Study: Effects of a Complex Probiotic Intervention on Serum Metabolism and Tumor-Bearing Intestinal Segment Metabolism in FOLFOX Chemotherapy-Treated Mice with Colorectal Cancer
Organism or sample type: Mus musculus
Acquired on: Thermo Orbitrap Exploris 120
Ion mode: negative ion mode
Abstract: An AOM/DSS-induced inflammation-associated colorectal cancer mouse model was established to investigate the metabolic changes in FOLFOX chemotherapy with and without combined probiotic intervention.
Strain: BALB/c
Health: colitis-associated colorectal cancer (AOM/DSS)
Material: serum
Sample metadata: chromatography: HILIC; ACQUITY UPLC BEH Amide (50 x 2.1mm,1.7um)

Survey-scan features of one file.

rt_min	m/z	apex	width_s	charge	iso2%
0.98	149.027	2.5e5	13	-	-
0.98	583.223	2.2e5	4	-	-
0.98	158.988	1.1e5	9	-	-
0.98	467.936	1.1e5	9	-	-
0.98	290.087	1.0e5	5	-	-
0.98	179.038	9.0e4	13	-	-
0.98	231.978	8.5e4	11	-	-
0.98	870.546	8.4e4	15	-	-
0.98	173.071	7.9e4	12	-	-
0.98	106.041	7.1e4	7	-	-
0.98	258.178	7.0e4	7	-	-
0.98	914.550	7.0e4	8	-	-
0.98	116.035	6.5e4	5	-	-
0.99	202.071	7.5e5	5	-	-
0.99	205.159	2.9e5	27	-	-
0.99	335.078	2.3e5	13	-	-
0.99	138.019	1.7e5	24	-	-
0.99	314.063	1.3e5	11	-	-
0.99	262.092	1.0e5	3	-	-
0.99	234.975	9.4e4	11	-	-
0.99	473.201	9.1e4	5	-	-
0.99	86.033	8.4e4	11	-	-
0.99	309.278	7.6e4	11	-	-
0.99	136.991	7.3e4	13	-	-
0.99	112.040	7.1e4	5	-	-
0.99	254.220	6.6e4	9	-	-
0.99	102.027	6.1e4	8	-	-
1.00	445.206	3.8e5	7	1	-
1.00	265.066	1.4e5	5	-	-
1.00	898.583	1.2e5	7	1	-
1.00	238.047	1.1e5	5	-	-
1.00	341.109	1.0e5	4	-	-
1.00	186.055	9.5e4	7	-	-
1.00	398.933	8.8e4	7	-	-
1.00	88.040	8.8e4	5	-	-
1.00	226.047	8.6e4	6	-	-
1.00	223.045	6.5e4	5	-	-
1.00	330.235	5.6e4	3	-	-
1.01	267.107	6.5e5	7	1	-
1.01	145.050	2.0e5	9	-	-
1.01	448.181	1.8e5	6	-	-
1.01	125.024	1.3e5	10	-	-
1.01	310.113	1.1e5	7	-	-
1.01	127.051	9.4e4	12	-	-
1.01	207.086	8.5e4	4	-	-
1.01	198.113	7.8e4	8	-	-
1.01	151.061	6.5e4	5	-	-
1.03	147.066	1.9e5	14	-	-
1.03	480.307	1.3e5	17	-	-
1.03	227.052	1.2e5	10	-	-
1.03	926.611	1.1e5	8	-	-
1.03	341.268	9.9e4	9	-	-
1.03	111.008	8.0e4	8	-	-
1.03	228.159	7.6e4	6	-	-
1.03	163.024	7.1e4	9	-	-
1.03	499.246	6.1e4	7	-	-
1.04	295.102	4.1e5	11	-	-
1.04	191.082	2.0e5	6	-	-
1.04	286.068	1.6e5	12	-	-
1.04	380.087	1.5e5	3	-	-
1.04	593.271	1.5e5	14	-	-
1.04	199.058	1.4e5	8	-	-
1.04	270.064	1.2e5	4	-	-
1.04	245.044	1.1e5	5	-	-
1.04	232.924	9.3e4	7	-	-
1.04	351.217	8.0e4	11	-	-
1.04	242.022	8.0e4	4	-	-
1.04	174.992	7.6e4	11	-	-
1.04	833.514	7.2e4	11	-	-
1.05	217.002	1.6e6	29	-	-
1.05	168.033	7.9e5	5	-	-
1.05	242.069	5.5e5	6	-	-
1.05	235.973	3.9e5	16	-	-
1.05	188.034	1.6e5	18	-	-
1.05	478.292	1.4e5	13	-	-
1.05	109.040	1.1e5	17	-	-
1.05	271.082	1.1e5	3	-	-
1.05	331.102	9.9e4	4	-	-
1.05	308.116	8.9e4	6	-	-
1.05	236.991	7.3e4	7	-	-
1.05	877.543	7.2e4	7	-	-
1.05	304.235	6.8e4	7	-	-
1.05	331.190	6.6e4	6	-	-
1.05	255.121	6.3e4	4	-	-
1.05	203.022	6.1e4	6	-	-
1.05	741.507	5.7e4	5	-	-
1.06	159.029	5.3e5	13	-	-
1.06	137.035	4.2e5	5	-	-
1.06	363.217	3.3e5	17	-	-
1.06	162.939	2.0e5	10	-	-
1.06	380.173	1.5e5	22	-	-
1.06	153.016	1.2e5	11	-	-
1.06	259.042	1.0e5	8	-	-
1.06	778.459	8.2e4	7	-	-
1.06	243.898	7.7e4	3	-	-
1.06	324.073	7.7e4	3	-	-
1.06	254.061	6.5e4	5	-	-
1.06	312.170	5.8e4	7	-	-
1.07	156.990	1.4e6	27	1	-
1.07	146.965	1.3e6	11	-	-
1.07	143.991	1.5e5	7	-	-
1.07	870.620	1.3e5	13	-	-
1.07	238.064	1.2e5	14	-	-
1.07	361.234	1.1e5	7	-	-
1.07	363.250	1.0e5	10	-	-
1.07	148.040	8.3e4	5	-	-
1.07	253.018	8.2e4	6	-	-
1.07	353.209	7.6e4	7	-	-
1.07	171.027	7.0e4	5	-	-
1.07	253.030	6.9e4	8	-	-
1.07	267.122	6.1e4	5	-	-
1.08	327.092	5.0e5	5	1	-
1.08	223.019	1.7e5	9	-	-
1.08	539.248	1.6e5	6	-	-
1.08	555.316	1.5e5	6	-	-
1.08	193.050	1.5e5	7	-	-
1.08	354.118	1.4e5	9	-	-
1.08	218.006	1.3e5	13	-	-
1.08	892.606	1.2e5	11	-	-
1.08	253.071	8.5e4	6	-	-
1.08	203.128	8.0e4	8	-	-
1.08	216.077	7.3e4	7	-	-
1.08	190.035	6.1e4	6	-	-
1.08	334.081	5.4e4	6	-	-
1.09	299.097	1.4e6	5	1	-
1.09	405.284	4.3e5	5	1	-
1.09	201.025	4.2e5	28	-	-
1.09	431.300	3.1e5	5	1	-
1.09	433.316	2.2e5	5	-	-
1.09	541.337	2.2e5	5	1	-
1.09	239.076	2.0e5	7	-	-
1.09	476.277	1.9e5	9	1	-
1.09	251.058	1.5e5	5	-	-
1.09	191.001	1.2e5	6	-	-
1.09	238.071	1.2e5	7	-	-
1.09	250.967	1.1e5	8	-	-
1.09	195.050	1.1e5	7	-	-
1.09	863.624	9.7e4	7	-	-
1.09	869.671	9.7e4	10	-	-
1.09	286.989	6.9e4	3	-	-
1.09	265.147	6.7e4	9	-	-
1.10	212.040	3.1e5	7	-	-
1.10	527.321	2.7e5	4	-	-
1.10	429.284	2.7e5	5	-	-
1.10	865.640	2.1e5	7	1	-
1.10	511.253	1.7e5	5	-	-
1.10	843.544	1.0e5	11	-	-
1.10	339.253	7.1e4	9	-	-
1.10	356.097	5.7e4	3	-	-
1.12	325.064	7.1e5	3	-	-
1.12	331.077	4.3e5	3	-	-
1.12	377.268	3.7e5	6	1	-
1.12	163.060	2.8e5	5	-	-
1.12	341.038	2.1e5	3	-	-
1.12	223.081	1.8e5	5	-	-
1.12	135.066	1.5e5	4	-	-
1.12	118.969	1.4e5	4	-	-
1.12	177.022	1.4e5	10	-	-
1.12	132.946	1.4e5	3	-	-
1.12	867.655	1.1e5	6	-	-
1.12	72.017	1.0e5	8	-	-
1.12	873.700	9.6e4	10	-	-
1.12	124.040	7.8e4	11	-	-
1.12	116.050	6.1e4	6	-	-
1.13	303.082	8.6e5	4	-	-
1.13	111.019	6.0e5	3	-	-
1.13	290.142	4.1e5	21	-	-
1.13	487.130	3.7e5	3	-	-
1.13	116.972	3.6e5	5	-	-
1.13	135.920	3.3e5	5	-	-
1.13	301.020	3.3e5	3	-	-
1.13	313.237	2.2e5	9	-	-
1.13	316.993	2.0e5	3	-	-
1.13	485.091	1.1e5	3	-	-
1.13	440.177	9.0e4	3	-	-
1.13	160.025	8.7e4	9	-	-
1.13	775.545	8.3e4	9	-	-
1.13	331.248	8.2e4	5	-	-
1.13	211.928	7.7e4	3	-	-
1.13	337.068	7.6e4	5	-	-
1.13	808.619	7.4e4	9	-	-
1.13	155.020	6.7e4	7	-	-
1.13	95.025	6.2e4	7	-	-
1.14	361.201	1.7e6	7	1	-
1.14	119.946	1.0e6	5	-	-
1.14	183.006	6.0e5	9	-	-
1.14	226.011	4.1e5	13	-	-
1.14	121.944	3.9e5	5	-	-
1.14	200.056	3.9e5	5	-	-
1.14	424.196	3.7e5	5	1	-
1.14	209.948	3.3e5	5	-	-
1.14	605.269	2.8e5	4	-	-
1.14	125.900	2.2e5	9	-	-
1.14	110.024	1.6e5	4	-	-
1.14	878.516	1.6e5	4	-	-
1.14	237.123	1.6e5	15	-	-
1.14	192.958	1.4e5	5	-	-
1.14	852.486	1.3e5	3	-	-
1.14	233.154	1.1e5	27	-	-
1.14	137.917	1.1e5	4	-	-
